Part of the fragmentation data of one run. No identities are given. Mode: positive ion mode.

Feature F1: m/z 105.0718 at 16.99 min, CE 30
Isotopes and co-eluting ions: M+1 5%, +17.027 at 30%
<productMz>91.0568 90.0605 83.0381 73.0462 72.9379 72.0498 70.9013 65.9037 61.0849 60.0819 58.0660</productMz>
<rel_int>1.00 0.07 0.02 0.52 0.05 0.04 0.07 0.02 0.02 0.34 0.03</rel_int>

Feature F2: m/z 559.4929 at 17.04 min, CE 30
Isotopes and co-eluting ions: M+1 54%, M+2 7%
<productMz>489.4192 434.3603 433.3570 431.3352 393.2878 391.3046 378.2920 377.2894 375.2738 237.1345 197.0647 181.0702 156.9993 138.9883</productMz>
<rel_int>0.13 0.13 0.79 0.05 0.05 0.08 0.14 1.00 0.06 0.09 0.08 0.10 0.24 0.05</rel_int>

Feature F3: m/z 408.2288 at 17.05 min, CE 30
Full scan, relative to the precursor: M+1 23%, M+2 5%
<productMz>297.2592 252.0490 251.0456 149.0233 147.0840 133.0676 119.0520 109.1014 97.1017 95.0169 85.0653 71.0863 69.0707 57.0709</productMz>
<rel_int>0.11 0.07 1.00 0.04 0.04 0.06 0.03 0.04 0.03 0.03 0.07 0.04 0.03 0.07</rel_int>

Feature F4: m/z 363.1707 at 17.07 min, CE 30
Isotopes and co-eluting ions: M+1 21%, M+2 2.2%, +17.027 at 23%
<productMz>293.1978 253.1292 252.0519 251.0456 237.1345 235.1180 233.0363 197.0648 181.0703 153.0705 71.0864 57.0710</productMz>
<rel_int>0.02 0.02 0.07 1.00 0.06 0.01 0.01 0.01 0.02 0.01 0.01 0.01</rel_int>

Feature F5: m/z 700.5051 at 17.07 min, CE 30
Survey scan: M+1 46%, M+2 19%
<productMz>252.0482 251.0457</productMz>
<rel_int>0.06 1.00</rel_int>

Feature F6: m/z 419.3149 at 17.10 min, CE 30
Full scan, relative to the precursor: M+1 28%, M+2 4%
<productMz>167.0328 150.0272 149.0232 127.1480 86.1053 85.1018 72.0898 71.0863 57.0709</productMz>
<rel_int>0.02 0.04 0.81 0.02 0.01 0.58 0.03 1.00 0.51</rel_int>

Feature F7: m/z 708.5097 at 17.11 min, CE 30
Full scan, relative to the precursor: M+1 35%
<productMz>608.3995 607.3919 552.3370 551.3289 523.3864 521.3702 496.2682 495.2628 468.3244 467.3170 465.3027 439.2058 411.2571 184.0742</productMz>
<rel_int>0.07 0.26 0.16 0.78 0.17 0.13 0.19 1.00 0.08 0.39 0.10 0.11 0.13 0.08</rel_int>

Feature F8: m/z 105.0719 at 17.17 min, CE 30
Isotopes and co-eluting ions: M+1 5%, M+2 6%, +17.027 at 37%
<productMz>91.0569 90.0605 79.0550 73.0462 72.0498 61.0849 60.0819 58.0660 55.9251</productMz>
<rel_int>1.00 0.07 0.02 0.62 0.05 0.03 0.46 0.04 0.02</rel_int>

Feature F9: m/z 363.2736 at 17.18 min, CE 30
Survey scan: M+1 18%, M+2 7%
<productMz>293.1982 275.1842 253.1294 251.0456 250.0861 238.1350 237.1346 235.1180 233.0799 232.0771 219.1221 197.0675 181.0706 109.0325</productMz>
<rel_int>0.45 0.08 0.44 0.39 0.09 0.09 1.00 0.21 0.11 0.22 0.08 0.24 0.29 0.07</rel_int>

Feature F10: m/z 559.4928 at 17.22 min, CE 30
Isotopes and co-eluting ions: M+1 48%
<productMz>489.4183 434.3597 433.3567 393.2867 391.3056 378.2920 377.2894 375.2744 237.1347 197.0653 181.0707 156.9977 141.0027 138.9871</productMz>
<rel_int>0.12 0.13 0.79 0.04 0.09 0.14 1.00 0.07 0.08 0.09 0.12 0.23 0.04 0.05</rel_int>

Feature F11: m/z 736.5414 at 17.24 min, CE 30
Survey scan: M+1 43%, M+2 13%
<productMz>184.0744 75.1005 74.0971</productMz>
<rel_int>0.07 0.02 1.00</rel_int>

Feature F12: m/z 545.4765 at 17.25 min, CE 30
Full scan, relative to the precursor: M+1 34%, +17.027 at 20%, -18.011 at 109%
<productMz>489.4190 434.3517 433.3494 391.3080 378.2935 377.2900 375.2749 363.2749 237.1339 197.0646 181.0703 156.9992 89.0606 71.0861</productMz>
<rel_int>0.10 0.13 0.74 0.09 0.14 1.00 0.06 0.10 0.07 0.08 0.09 0.21 0.07 0.07</rel_int>

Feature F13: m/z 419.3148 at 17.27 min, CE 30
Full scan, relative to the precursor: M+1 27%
<productMz>167.0337 150.0271 149.0232 127.1479 86.1052 85.1018 72.0899 71.0863 57.0709</productMz>
<rel_int>0.02 0.04 0.95 0.02 0.02 0.56 0.03 1.00 0.47</rel_int>

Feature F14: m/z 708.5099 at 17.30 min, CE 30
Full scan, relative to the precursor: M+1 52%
<productMz>672.5615 608.3894 607.3931 552.3362 551.3291 523.3886 521.3719 496.2677 495.2633 467.3177 465.3110 439.2005 411.2580 184.0722</productMz>
<rel_int>0.06 0.08 0.28 0.19 0.86 0.12 0.09 0.19 1.00 0.29 0.06 0.11 0.10 0.05</rel_int>

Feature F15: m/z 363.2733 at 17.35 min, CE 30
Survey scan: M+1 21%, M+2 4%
<productMz>294.1964 293.1985 275.1844 253.1295 251.0460 238.1352 237.1346 235.1179 219.1222 213.0610 197.0650 181.0706 179.0564 109.0322</productMz>
<rel_int>0.05 0.42 0.08 0.43 0.08 0.10 1.00 0.23 0.08 0.05 0.28 0.33 0.06 0.05</rel_int>

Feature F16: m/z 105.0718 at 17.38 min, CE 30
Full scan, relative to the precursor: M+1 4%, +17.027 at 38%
<productMz>103.0540 91.0568 90.0605 73.0462 72.0498 60.0819 58.0660</productMz>
<rel_int>0.02 1.00 0.07 0.65 0.03 0.51 0.04</rel_int>

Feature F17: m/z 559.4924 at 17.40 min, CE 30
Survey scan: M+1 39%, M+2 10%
<productMz>489.4180 434.3509 433.3566 393.2864 391.3054 378.2921 377.2893 375.2740 237.1345 197.0650 181.0706 156.9976 141.0042 138.9870</productMz>
<rel_int>0.12 0.13 0.78 0.04 0.08 0.15 1.00 0.06 0.09 0.09 0.11 0.22 0.04 0.05</rel_int>

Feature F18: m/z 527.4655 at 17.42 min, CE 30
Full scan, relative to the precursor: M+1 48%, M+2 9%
<productMz>433.3499 391.3079 378.2922 377.2900 375.2739 197.0652 181.0705 172.9930 171.0140 156.9974 141.0042 138.9886 89.0605 57.0709</productMz>
<rel_int>0.28 0.09 0.14 1.00 0.12 0.11 0.14 0.11 0.09 0.60 0.13 0.13 0.08 0.07</rel_int>

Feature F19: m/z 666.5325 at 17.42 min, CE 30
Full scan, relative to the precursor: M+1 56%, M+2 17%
<productMz>575.4322 554.3367 553.3364 535.3660 519.3694 498.2768 497.2750 496.2673 479.3089 463.3095 441.2023 440.2051 407.2451 283.0825</productMz>
<rel_int>0.26 0.26 0.28 0.19 0.45 0.69 1.00 0.50 0.40 0.76 0.24 0.23 0.28 0.23</rel_int>

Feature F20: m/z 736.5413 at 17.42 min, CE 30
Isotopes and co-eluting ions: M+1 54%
<productMz>184.0742 75.1004 74.0971</productMz>
<rel_int>0.04 0.02 1.00</rel_int>

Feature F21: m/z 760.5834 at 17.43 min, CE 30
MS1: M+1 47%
<productMz>185.0763 184.0724 125.0000 89.0605 86.0971 60.0814</productMz>
<rel_int>0.03 1.00 0.02 0.01 0.05 0.01</rel_int>

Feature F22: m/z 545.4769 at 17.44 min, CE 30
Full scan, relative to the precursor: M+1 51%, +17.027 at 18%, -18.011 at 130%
<productMz>489.4164 434.3498 433.3571 393.2876 391.3058 378.2930 377.2895 375.2732 363.2750 237.1343 197.0652 181.0704 156.9992 138.9885</productMz>
<rel_int>0.11 0.11 0.80 0.05 0.09 0.13 1.00 0.06 0.14 0.08 0.10 0.10 0.25 0.05</rel_int>

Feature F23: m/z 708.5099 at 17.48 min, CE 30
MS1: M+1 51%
<productMz>672.5636 608.4006 607.3902 552.3351 551.3273 523.3859 521.3708 496.2679 495.2621 468.3229 467.3169 465.3007 439.1991 411.2580</productMz>
<rel_int>0.04 0.09 0.28 0.16 0.84 0.09 0.08 0.17 1.00 0.04 0.23 0.05 0.12 0.09</rel_int>

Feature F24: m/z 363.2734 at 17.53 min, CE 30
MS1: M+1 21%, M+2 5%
<productMz>349.2621 294.1958 293.1984 275.1837 269.1249 254.1299 253.1296 238.1353 237.1346 235.1180 219.1221 197.0650 181.0706 179.0559</productMz>
<rel_int>0.05 0.05 0.43 0.07 0.05 0.05 0.43 0.11 1.00 0.21 0.08 0.25 0.29 0.06</rel_int>

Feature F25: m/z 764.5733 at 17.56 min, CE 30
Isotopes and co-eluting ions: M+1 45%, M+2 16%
<productMz>185.0784 184.0740 103.1312 102.1286 100.1121 74.0972 58.0660 57.0709</productMz>
<rel_int>0.01 0.05 0.02 1.00 0.01 0.02 0.01 0.01</rel_int>

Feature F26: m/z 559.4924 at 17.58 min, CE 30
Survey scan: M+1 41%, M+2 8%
<productMz>489.4169 434.3586 433.3559 393.2874 391.3049 378.2921 377.2893 375.2732 237.1323 197.0663 181.0718 156.9988 141.0038 138.9883</productMz>
<rel_int>0.13 0.13 0.77 0.04 0.08 0.14 1.00 0.07 0.09 0.09 0.11 0.23 0.05 0.04</rel_int>

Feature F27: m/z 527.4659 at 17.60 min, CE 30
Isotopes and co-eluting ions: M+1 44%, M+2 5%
<productMz>433.3575 391.3071 378.2924 377.2894 375.2747 237.1341 197.0647 181.0704 172.9922 171.0134 156.9992 141.0039 138.9883 89.0604</productMz>
<rel_int>0.29 0.07 0.14 1.00 0.12 0.05 0.12 0.13 0.08 0.08 0.57 0.13 0.14 0.06</rel_int>

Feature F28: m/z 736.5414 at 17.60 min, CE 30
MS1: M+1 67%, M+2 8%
<productMz>184.0740 75.1003 74.0971</productMz>
<rel_int>0.05 0.02 1.00</rel_int>

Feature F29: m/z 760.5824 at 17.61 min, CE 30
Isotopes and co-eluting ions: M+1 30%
<productMz>185.0764 184.0723 124.9998 86.0971 60.0815</productMz>
<rel_int>0.04 1.00 0.02 0.05 0.01</rel_int>

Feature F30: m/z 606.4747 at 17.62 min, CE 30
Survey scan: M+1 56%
<productMz>551.3303 495.2621 453.2492 439.2076 437.2582 383.1390 257.0314 241.0377 230.9809 216.9660 200.9707 69.0707 59.0498 57.0709</productMz>
<rel_int>0.08 1.00 0.04 0.50 0.18 0.10 0.12 0.04 0.04 0.23 0.08 0.03 0.10 0.07</rel_int>

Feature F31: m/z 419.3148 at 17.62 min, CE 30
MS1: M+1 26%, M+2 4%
<productMz>150.0272 149.0233 127.1479 86.1052 85.1018 72.0898 71.0863 58.0743 57.0709</productMz>
<rel_int>0.05 1.00 0.01 0.02 0.51 0.02 0.91 0.01 0.45</rel_int>

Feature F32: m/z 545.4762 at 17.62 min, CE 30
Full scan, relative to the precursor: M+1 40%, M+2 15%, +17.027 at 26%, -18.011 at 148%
<productMz>489.4189 434.3513 433.3493 393.2887 391.3072 378.2931 377.2898 375.2747 363.2754 237.1346 197.0649 181.0703 156.9992 138.9870</productMz>
<rel_int>0.10 0.10 0.70 0.05 0.08 0.14 1.00 0.07 0.10 0.09 0.07 0.11 0.22 0.06</rel_int>

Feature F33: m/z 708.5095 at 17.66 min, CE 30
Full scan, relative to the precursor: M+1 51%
<productMz>672.5639 607.3909 552.3351 551.3278 523.3865 521.3702 496.2672 495.2620 468.3241 467.3163 465.3016 439.1992 411.2571 409.2389</productMz>
<rel_int>0.08 0.30 0.17 0.82 0.19 0.15 0.19 1.00 0.10 0.40 0.10 0.12 0.16 0.08</rel_int>

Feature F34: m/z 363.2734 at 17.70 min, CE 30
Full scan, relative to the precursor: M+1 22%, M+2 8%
<productMz>349.2614 307.1072 293.1984 275.1835 253.1297 251.0457 238.1355 237.1346 235.1179 219.1222 197.0651 181.0705 179.0558 57.0709</productMz>
<rel_int>0.06 0.12 0.44 0.08 0.43 0.36 0.13 1.00 0.25 0.11 0.25 0.35 0.06 0.06</rel_int>

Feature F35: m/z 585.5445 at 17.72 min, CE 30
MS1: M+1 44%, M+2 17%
<productMz>473.3841 433.3492 378.2932 377.2898 347.2828 253.1294 237.1346 235.1178 197.0650 195.0500 181.0705 156.9993 141.0037 138.9884</productMz>
<rel_int>0.24 0.31 0.16 1.00 0.48 0.31 0.71 0.15 0.44 0.13 0.54 0.68 0.14 0.18</rel_int>

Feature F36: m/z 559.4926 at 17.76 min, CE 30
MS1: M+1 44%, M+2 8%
<productMz>489.4172 434.3587 433.3559 393.2865 391.3049 378.2914 377.2888 375.2731 237.1342 197.0649 181.0704 156.9993 141.0040 138.9884</productMz>
<rel_int>0.12 0.12 0.80 0.05 0.09 0.14 1.00 0.08 0.09 0.08 0.11 0.22 0.05 0.05</rel_int>

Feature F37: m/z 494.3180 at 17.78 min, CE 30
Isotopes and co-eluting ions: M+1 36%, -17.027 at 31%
<productMz>439.1996 423.2942 421.2280 383.1387 366.1699 365.1687 364.1779 359.0258 310.1097 309.1074 253.0417 171.0138 74.0974 57.0706</productMz>
<rel_int>0.05 0.04 0.07 0.06 0.12 1.00 0.08 0.03 0.06 0.65 0.19 0.04 0.08 0.12</rel_int>

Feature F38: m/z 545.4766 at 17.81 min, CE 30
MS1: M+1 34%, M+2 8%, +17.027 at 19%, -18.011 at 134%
<productMz>489.4185 434.3600 433.3569 391.3056 378.2921 377.2894 375.2746 363.2742 237.1341 197.0647 181.0702 156.9991 138.9884 57.0709</productMz>
<rel_int>0.11 0.12 0.77 0.10 0.15 1.00 0.07 0.10 0.09 0.09 0.10 0.23 0.07 0.06</rel_int>

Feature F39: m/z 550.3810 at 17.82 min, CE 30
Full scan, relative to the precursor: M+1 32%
<productMz>506.4778 495.2624 439.2071 420.3412 383.1379 365.2747 364.2741 363.2765 282.2804 95.0865 85.1018 74.0971 71.0863 57.0710</productMz>
<rel_int>0.03 0.10 0.09 0.03 0.05 0.03 0.06 0.02 0.02 0.03 0.02 1.00 0.03 0.04</rel_int>

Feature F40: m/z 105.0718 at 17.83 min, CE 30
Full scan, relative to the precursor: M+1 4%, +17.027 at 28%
<productMz>91.0569 90.0605 73.0462 72.0498 60.0819 58.0660</productMz>
<rel_int>1.00 0.10 0.87 0.04 0.91 0.12</rel_int>

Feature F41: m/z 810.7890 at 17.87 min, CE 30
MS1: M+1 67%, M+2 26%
<productMz>810.7899 615.5658 438.4478 419.3403 398.3793 377.2871 364.2761 363.2746 361.2623 195.0524 184.0739 102.1286 86.0970 57.0709</productMz>
<rel_int>1.00 0.05 0.12 0.03 0.03 0.04 0.03 0.23 0.03 0.03 0.45 0.03 0.02 0.03</rel_int>

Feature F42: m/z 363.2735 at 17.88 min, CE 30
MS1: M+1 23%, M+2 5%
<productMz>349.2617 294.1965 293.1982 275.1837 269.1249 253.1295 251.0459 238.1351 237.1346 235.1179 219.1224 197.0650 181.0705 179.0560</productMz>
<rel_int>0.06 0.05 0.39 0.08 0.06 0.43 0.09 0.10 1.00 0.22 0.08 0.24 0.33 0.06</rel_int>

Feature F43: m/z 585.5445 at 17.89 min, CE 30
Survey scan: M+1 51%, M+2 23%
<productMz>473.3831 433.3574 419.3405 417.3184 378.2932 377.2893 347.2820 253.1293 237.1342 197.0673 181.0702 156.9990 141.0037 138.9883</productMz>
<rel_int>0.31 0.31 0.14 0.18 0.17 1.00 0.51 0.31 0.71 0.41 0.58 0.71 0.17 0.21</rel_int>

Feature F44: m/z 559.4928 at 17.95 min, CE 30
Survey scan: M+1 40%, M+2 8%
<productMz>489.4171 434.3584 433.3557 393.2868 391.3047 378.2914 377.2886 375.2730 237.1342 197.0647 181.0704 156.9993 141.0040 138.9884</productMz>
<rel_int>0.12 0.14 0.78 0.04 0.07 0.15 1.00 0.06 0.08 0.08 0.11 0.21 0.05 0.07</rel_int>

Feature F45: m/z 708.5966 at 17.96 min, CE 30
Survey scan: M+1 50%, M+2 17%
<productMz>673.5719 672.5634 551.3289 524.3876 523.3871 521.3713 495.2621 481.3412 468.3247 467.3172 465.3105 411.2578 409.2405 269.0871</productMz>
<rel_int>0.11 0.12 0.14 0.12 0.42 0.29 0.19 0.11 0.23 1.00 0.23 0.34 0.14 0.12</rel_int>

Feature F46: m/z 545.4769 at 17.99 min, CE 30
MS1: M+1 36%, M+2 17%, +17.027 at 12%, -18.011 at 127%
<productMz>489.4191 434.3589 433.3567 393.2847 391.3045 378.2919 377.2894 375.2742 363.2735 237.1342 197.0671 181.0703 156.9992 138.9881</productMz>
<rel_int>0.11 0.13 0.70 0.05 0.08 0.13 1.00 0.08 0.10 0.08 0.07 0.10 0.21 0.05</rel_int>

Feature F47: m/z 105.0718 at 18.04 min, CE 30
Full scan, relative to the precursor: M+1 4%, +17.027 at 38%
<productMz>91.0568 90.0605 73.0462 72.0498 61.0849 60.0819 59.0739 58.0660</productMz>
<rel_int>1.00 0.03 0.62 0.06 0.06 0.97 0.04 0.11</rel_int>

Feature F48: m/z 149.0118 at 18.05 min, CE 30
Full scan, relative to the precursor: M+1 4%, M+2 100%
<productMz>141.1121 121.0290 97.0899 84.9605 53.0047</productMz>
<rel_int>0.13 0.71 0.14 1.00 0.12</rel_int>

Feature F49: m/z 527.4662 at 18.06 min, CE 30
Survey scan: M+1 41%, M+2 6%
<productMz>433.3572 391.3063 378.2920 377.2894 375.2743 237.1347 197.0650 181.0704 172.9925 171.0137 156.9993 141.0040 138.9884 122.9934</productMz>
<rel_int>0.27 0.07 0.13 1.00 0.10 0.06 0.11 0.14 0.08 0.07 0.56 0.12 0.15 0.05</rel_int>

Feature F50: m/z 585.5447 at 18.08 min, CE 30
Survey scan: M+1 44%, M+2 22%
<productMz>473.3834 433.3573 417.3189 378.2917 377.2895 347.2823 253.1295 237.1343 235.1172 197.0649 181.0703 156.9991 141.0039 138.9883</productMz>
<rel_int>0.27 0.28 0.16 0.15 1.00 0.54 0.31 0.67 0.15 0.47 0.56 0.68 0.15 0.24</rel_int>

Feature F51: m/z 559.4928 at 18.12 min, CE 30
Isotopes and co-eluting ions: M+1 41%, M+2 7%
<productMz>489.4181 434.3592 433.3563 393.2867 391.3048 378.2918 377.2891 375.2741 237.1344 197.0648 181.0704 156.9975 141.0041 138.9885</productMz>
<rel_int>0.11 0.14 0.77 0.05 0.07 0.14 1.00 0.06 0.08 0.08 0.11 0.18 0.05 0.07</rel_int>

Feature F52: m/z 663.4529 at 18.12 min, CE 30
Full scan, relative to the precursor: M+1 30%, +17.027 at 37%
<productMz>607.3928 552.3364 551.3283 496.2673 495.2620 463.3077 440.2038 439.2077 407.2441 383.1398 297.0986 241.0351 200.9712 57.0709</productMz>
<rel_int>0.03 0.05 0.26 0.16 1.00 0.03 0.04 0.27 0.02 0.03 0.01 0.02 0.01 0.05</rel_int>

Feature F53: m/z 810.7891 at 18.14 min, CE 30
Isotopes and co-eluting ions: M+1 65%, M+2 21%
<productMz>810.7899 615.5641 438.4480 419.3376 398.3818 377.2886 364.2764 363.2749 199.0450 195.0491 184.0740 174.9733 86.0970 57.0709</productMz>
<rel_int>1.00 0.05 0.12 0.03 0.03 0.03 0.04 0.24 0.02 0.04 0.37 0.02 0.02 0.03</rel_int>

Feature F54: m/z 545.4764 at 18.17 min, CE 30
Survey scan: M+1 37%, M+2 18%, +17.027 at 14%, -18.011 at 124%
<productMz>489.4198 434.3506 433.3570 431.3358 393.2877 391.3047 378.2925 377.2894 375.2738 363.2752 237.1344 197.0652 181.0702 156.9993</productMz>
<rel_int>0.10 0.12 0.71 0.05 0.05 0.10 0.14 1.00 0.07 0.10 0.07 0.09 0.10 0.22</rel_int>

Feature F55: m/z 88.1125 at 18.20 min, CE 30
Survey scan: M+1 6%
<productMz>88.1124 72.9988 70.0657 69.0701 60.0818 59.0498 56.0587 55.0552 53.0394</productMz>
<rel_int>1.00 0.03 0.20 0.01 0.02 0.01 0.04 0.26 0.01</rel_int>

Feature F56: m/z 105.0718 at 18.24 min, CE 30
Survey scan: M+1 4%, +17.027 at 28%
<productMz>91.0568 90.0605 73.0462 72.0498 61.0849 60.0819 58.0660</productMz>
<rel_int>1.00 0.07 0.63 0.04 0.05 0.69 0.06</rel_int>

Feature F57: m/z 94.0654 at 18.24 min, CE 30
<productMz>94.0657 67.0552 66.0475 61.0293 55.8997 53.0394</productMz>
<rel_int>1.00 0.03 0.02 0.02 0.02 0.03</rel_int>

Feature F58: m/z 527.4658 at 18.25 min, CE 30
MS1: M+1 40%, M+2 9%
<productMz>433.3568 391.3057 378.2921 377.2893 375.2740 197.0648 181.0705 172.9926 171.0136 156.9993 141.0040 138.9884 133.0865 89.0605</productMz>
<rel_int>0.30 0.08 0.13 1.00 0.10 0.10 0.14 0.08 0.07 0.55 0.12 0.13 0.07 0.10</rel_int>

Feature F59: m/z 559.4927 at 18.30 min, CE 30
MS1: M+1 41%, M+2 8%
<productMz>489.4185 434.3594 433.3568 393.2878 391.3057 378.2922 377.2894 375.2743 237.1345 197.0649 181.0704 156.9993 141.0040 138.9884</productMz>
<rel_int>0.12 0.14 0.78 0.04 0.08 0.15 1.00 0.07 0.09 0.09 0.12 0.20 0.05 0.06</rel_int>

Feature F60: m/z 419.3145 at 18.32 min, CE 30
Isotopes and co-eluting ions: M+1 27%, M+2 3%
<productMz>167.0329 150.0272 149.0232 127.1479 86.1053 85.1017 72.0898 71.0863 57.0709</productMz>
<rel_int>0.03 0.04 1.00 0.01 0.01 0.44 0.02 0.88 0.42</rel_int>

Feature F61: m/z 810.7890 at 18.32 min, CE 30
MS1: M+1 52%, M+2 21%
<productMz>810.7899 615.5594 438.4468 398.3819 379.2712 377.2964 364.2768 363.2748 199.0450 195.0524 184.0740 174.9733 102.1286 57.0709</productMz>
<rel_int>1.00 0.05 0.13 0.03 0.02 0.03 0.03 0.22 0.02 0.04 0.55 0.03 0.03 0.04</rel_int>

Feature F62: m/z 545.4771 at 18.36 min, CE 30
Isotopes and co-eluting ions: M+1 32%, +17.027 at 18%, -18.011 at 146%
<productMz>489.4173 434.3515 433.3568 391.3062 378.2923 377.2894 375.2740 363.2741 237.1339 197.0671 181.0702 156.9991 141.0038 138.9882</productMz>
<rel_int>0.10 0.12 0.71 0.08 0.13 1.00 0.07 0.12 0.09 0.09 0.13 0.22 0.05 0.06</rel_int>

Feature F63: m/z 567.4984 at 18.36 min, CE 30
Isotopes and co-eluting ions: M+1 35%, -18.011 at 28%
<productMz>473.3839 417.3205 328.3419 311.3152 310.3086 283.2815 282.2784 281.2935 277.1649 221.1017 199.0449 197.0307 181.0359 165.0403</productMz>
<rel_int>0.22 0.57 0.17 1.00 0.75 1.00 0.87 0.19 0.17 0.40 0.17 0.27 0.23 0.42</rel_int>

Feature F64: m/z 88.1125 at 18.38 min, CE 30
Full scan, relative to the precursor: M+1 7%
<productMz>88.1123 72.9988 70.0657 68.0504 60.0818 59.0502 58.0659 56.0583 55.0552 53.0394</productMz>
<rel_int>1.00 0.03 0.20 0.01 0.02 0.02 0.01 0.03 0.24 0.01</rel_int>

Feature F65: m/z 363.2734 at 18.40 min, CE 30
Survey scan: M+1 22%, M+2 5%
<productMz>349.2607 294.1958 293.1985 275.1835 253.1297 251.1133 238.1353 237.1346 235.1179 219.1223 197.0650 181.0705 179.0558 57.0706</productMz>
<rel_int>0.05 0.06 0.42 0.08 0.44 0.05 0.10 1.00 0.23 0.09 0.27 0.32 0.05 0.05</rel_int>

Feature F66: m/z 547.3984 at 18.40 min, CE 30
<productMz>435.3513 434.3514 419.3418 379.2875 378.2931 377.2902 363.2764 337.1671 306.1400 305.1362 193.0143 156.9977 71.0863 57.0710</productMz>
<rel_int>0.07 0.18 0.08 0.09 0.19 0.12 0.12 0.07 0.08 1.00 0.26 0.07 0.25 0.21</rel_int>

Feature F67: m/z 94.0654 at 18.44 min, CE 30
<productMz>94.0657 69.8886 67.0552</productMz>
<rel_int>1.00 0.09 0.04</rel_int>

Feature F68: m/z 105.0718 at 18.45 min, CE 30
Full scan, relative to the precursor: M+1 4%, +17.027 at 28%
<productMz>101.9663 91.0568 90.0605 73.0462 72.0498 65.0489 61.8897 61.0849 60.0819 58.0660</productMz>
<rel_int>0.02 1.00 0.08 0.56 0.04 0.02 0.02 0.05 0.40 0.06</rel_int>

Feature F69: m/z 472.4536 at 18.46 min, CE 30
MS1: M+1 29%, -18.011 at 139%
<productMz>453.4341 439.4526 435.0560 391.2687 377.2895 342.2734 156.9975 111.1166 109.1014 95.0863 88.0763 83.0862 69.0707 57.0705</productMz>
<rel_int>0.88 1.00 0.38 0.40 0.42 0.36 0.80 0.43 0.77 0.34 0.40 0.44 0.59 0.70</rel_int>

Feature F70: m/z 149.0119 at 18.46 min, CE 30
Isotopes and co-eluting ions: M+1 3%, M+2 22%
<productMz>133.5640 84.9604 66.0526</productMz>
<rel_int>0.23 1.00 0.22</rel_int>

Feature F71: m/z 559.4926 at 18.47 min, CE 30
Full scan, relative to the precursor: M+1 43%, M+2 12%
<productMz>489.4177 434.3596 433.3568 393.2870 391.3060 378.2924 377.2895 375.2743 237.1345 197.0653 181.0708 156.9978 141.0028 138.9873</productMz>
<rel_int>0.12 0.13 0.82 0.04 0.08 0.15 1.00 0.07 0.08 0.09 0.11 0.22 0.05 0.04</rel_int>

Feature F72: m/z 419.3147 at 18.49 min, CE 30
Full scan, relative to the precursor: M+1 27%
<productMz>181.0497 167.0335 150.0274 149.0233 127.1479 86.1053 85.1018 72.0898 71.0863 57.0709</productMz>
<rel_int>0.01 0.02 0.05 1.00 0.01 0.01 0.34 0.02 0.69 0.32</rel_int>

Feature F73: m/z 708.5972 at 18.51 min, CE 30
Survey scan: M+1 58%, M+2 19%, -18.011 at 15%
<productMz>672.5597 551.3274 524.3875 523.3882 521.3715 495.2620 468.3286 467.3177 465.3019 464.3131 411.2578 409.2479 325.1487 269.0872</productMz>
<rel_int>0.11 0.13 0.11 0.42 0.28 0.09 0.22 1.00 0.24 0.09 0.39 0.14 0.11 0.10</rel_int>

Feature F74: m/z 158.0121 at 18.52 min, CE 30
<productMz>143.9967 142.9373 125.9864 124.9266 116.9862 114.0552 102.9707 102.0914 97.0654 92.9006 84.9605 73.0402 72.0452 70.0173</productMz>
<rel_int>0.02 0.01 0.05 0.02 0.02 0.05 0.08 0.03 0.01 0.03 1.00 0.04 0.10 0.01</rel_int>

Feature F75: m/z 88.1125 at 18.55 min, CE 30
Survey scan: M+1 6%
<productMz>88.1131 72.9989 70.0657 69.0707 68.0504 60.0819 59.0502 56.0586 55.0552 53.0394</productMz>
<rel_int>1.00 0.04 0.21 0.01 0.01 0.02 0.01 0.02 0.26 0.01</rel_int>

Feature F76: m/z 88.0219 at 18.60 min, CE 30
<productMz>72.9988 70.0657 69.0707 60.0818 59.0502 56.0586 55.0552 53.0394</productMz>
<rel_int>0.07 0.59 0.05 0.05 0.04 0.05 1.00 0.03</rel_int>

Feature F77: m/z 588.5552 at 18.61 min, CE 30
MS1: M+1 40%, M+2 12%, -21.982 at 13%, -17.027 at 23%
<productMz>588.5594 475.4014 435.3315 420.3357 419.3408 404.3455 403.3445 377.2895 363.2756 348.2852 347.2827 255.1083 199.0450 57.0709</productMz>
<rel_int>0.13 0.16 0.13 0.21 0.73 0.13 0.38 0.12 0.58 0.20 1.00 0.23 0.28 0.15</rel_int>

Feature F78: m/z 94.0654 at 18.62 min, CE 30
<productMz>94.0657 91.0552 89.9819 83.9381 69.8884 67.0552 61.0293 53.0394 51.9728</productMz>
<rel_int>1.00 0.02 0.02 0.01 0.09 0.02 0.03 0.03 0.01</rel_int>

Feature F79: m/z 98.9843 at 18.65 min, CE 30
<productMz>98.9845 83.0862 80.9746 72.0452 71.0499 70.0657 58.0660 55.0552</productMz>
<rel_int>1.00 0.01 0.01 0.01 0.01 0.01 0.01 0.01</rel_int>

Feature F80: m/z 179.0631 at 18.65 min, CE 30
<productMz>179.0630 165.0948 163.9658 134.9631 132.9585 121.9728 119.9754 118.9671 117.9594 116.9525 116.0533 109.0322 88.0223 84.9605</productMz>
<rel_int>1.00 0.01 0.01 0.03 0.01 0.02 0.06 0.04 0.03 0.07 0.01 0.05 0.04 0.01</rel_int>

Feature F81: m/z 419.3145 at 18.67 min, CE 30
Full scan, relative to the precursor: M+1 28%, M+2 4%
<productMz>181.0497 167.0333 163.0378 150.0273 149.0233 127.1479 86.1051 85.1018 72.0899 71.0863 58.0739 57.0709</productMz>
<rel_int>0.01 0.04 0.01 0.04 1.00 0.01 0.02 0.50 0.03 0.98 0.01 0.45</rel_int>

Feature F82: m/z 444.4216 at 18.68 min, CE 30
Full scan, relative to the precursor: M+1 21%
<productMz>400.0918 371.3347 175.1161 109.0323 101.0420 96.9965 95.0169 78.9857 77.0064 66.0618 62.9908</productMz>
<rel_int>0.26 0.80 0.83 0.28 0.35 0.55 0.70 0.22 0.56 0.24 1.00</rel_int>

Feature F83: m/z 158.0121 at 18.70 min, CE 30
<productMz>143.9970 142.9373 126.9266 125.9865 124.9265 116.9861 114.0552 102.9707 102.0913 97.0656 92.9004 84.9605 73.0402 72.0452</productMz>
<rel_int>0.02 0.02 0.01 0.05 0.03 0.02 0.07 0.08 0.03 0.02 0.03 1.00 0.03 0.18</rel_int>

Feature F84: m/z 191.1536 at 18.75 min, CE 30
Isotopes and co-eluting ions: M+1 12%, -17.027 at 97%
<productMz>191.1536 163.9776 159.9812 148.1127 145.9669 135.0833 128.9509 127.9567 126.9266 115.9667 93.0376 83.9301 59.0503 57.0709</productMz>
<rel_int>1.00 0.11 0.05 0.22 0.25 0.03 0.03 0.12 0.02 0.03 0.04 0.02 0.10 0.05</rel_int>

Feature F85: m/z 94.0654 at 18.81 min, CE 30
<productMz>94.0657 69.8875 67.0552 64.0349 62.9297 61.0293 53.0398</productMz>
<rel_int>1.00 0.08 0.03 0.02 0.03 0.04 0.03</rel_int>

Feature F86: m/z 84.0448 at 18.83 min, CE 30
<productMz>84.0447 71.9525 56.9656 56.0503 55.0552</productMz>
<rel_int>1.00 0.03 0.02 0.20 0.09</rel_int>

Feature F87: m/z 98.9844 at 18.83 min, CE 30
<productMz>98.9845 83.0862 70.0657 58.0660 55.0552</productMz>
<rel_int>1.00 0.01 0.01 0.01 0.01</rel_int>

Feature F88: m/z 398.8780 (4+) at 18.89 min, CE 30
<productMz>1176.0697 1175.0758 1105.6824 1063.9750 1062.9553 923.8416 657.6266 602.5636 602.0589 601.5548 546.0007 141.1471 140.1432 129.0538</productMz>
<rel_int>0.06 0.08 0.05 0.07 0.12 0.05 0.11 0.05 0.08 0.11 0.06 0.07 1.00 0.05</rel_int>

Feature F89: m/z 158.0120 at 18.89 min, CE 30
<productMz>143.9964 142.9374 130.9545 125.9867 124.9266 116.9861 114.0553 102.9707 102.0915 97.0651 92.9005 84.9605 73.0402 72.0452</productMz>
<rel_int>0.03 0.05 0.02 0.05 0.06 0.03 0.14 0.08 0.03 0.03 0.05 1.00 0.05 0.30</rel_int>

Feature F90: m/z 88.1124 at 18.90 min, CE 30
<productMz>72.9988 70.0657 69.0707 68.0499 60.0818 56.0502 55.0552</productMz>
<rel_int>0.14 1.00 0.02 0.02 0.04 0.05 0.08</rel_int>

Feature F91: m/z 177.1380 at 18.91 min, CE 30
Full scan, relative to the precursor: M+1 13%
<productMz>177.1379 149.0232 144.9486 134.9628 134.0970 132.0286 119.9755 118.9672 117.9596 116.9526 100.9583 90.0177 88.0224 84.9605</productMz>
<rel_int>1.00 0.07 0.06 0.05 0.27 0.06 0.11 0.06 0.07 0.13 0.22 0.07 0.09 0.45</rel_int>

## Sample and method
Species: Homo sapiens
Mass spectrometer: Agilent 6545 QTOF
Sample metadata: genotype: control (empty vector); strain: MDA-MB-231; extract: 80% methanol; material: breast cancer cells; chromatography: Reversed phase; Agilent InfityLab Poroshell 120 SB-C18 (100 x 2.1mm, 2.7um)
Data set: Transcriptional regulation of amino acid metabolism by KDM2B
